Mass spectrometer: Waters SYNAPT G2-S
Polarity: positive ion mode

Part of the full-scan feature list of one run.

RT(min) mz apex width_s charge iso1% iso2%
1.55 257.148 1.1e3 33 - - -
1.55 309.117 1.1e3 24 - - -
1.55 644.015 9.8e2 24 - - -
1.55 405.208 8.2e2 20 - - -
1.55 197.092 8.0e2 20 - - -
1.55 169.097 7.4e2 16 - - -
1.55 766.059 6.8e2 24 - - -
1.55 242.019 5.7e2 16 - - -
1.60 652.050 7.5e3 29 1 25 -
1.60 446.082 6.8e3 29 1 19 -
1.60 611.024 5.1e3 25 - - -
1.60 630.067 5.0e3 29 - - -
1.60 176.066 4.7e3 25 - - -
1.60 578.118 4.5e3 24 1 29 -
1.60 542.065 3.5e3 37 1 23 -
1.60 295.059 3.4e3 34 - - -
1.60 668.024 3.0e3 34 - - -
1.60 333.085 2.9e3 21 - - -
1.60 427.094 2.7e3 29 - - -
1.60 674.033 2.6e3 21 - - -
1.60 135.017 2.3e3 21 - - -
1.60 462.055 2.1e3 29 - - -
1.60 626.997 1.9e3 29 - - -
1.60 280.095 1.7e3 58 - - -
1.60 242.063 1.5e3 21 - - -
1.60 594.088 1.4e3 24 - - -
1.60 686.095 1.4e3 33 - - -
1.60 233.113 1.3e3 21 - - -
1.60 216.054 1.3e3 29 - - -
1.60 255.095 1.3e3 16 - - -
1.60 468.064 1.2e3 25 - - -
1.60 690.006 1.1e3 25 - - -
1.60 319.099 1.1e3 38 - - -
1.60 448.971 1.1e3 29 - - -
1.60 267.095 1.0e3 20 - - -
1.60 277.049 1.0e3 16 - - -
1.60 536.102 8.6e2 16 - - -
1.60 761.227 8.5e2 50 - - -
1.60 609.044 7.3e2 17 - - -
1.69 106.029 6.8e3 17 - - -
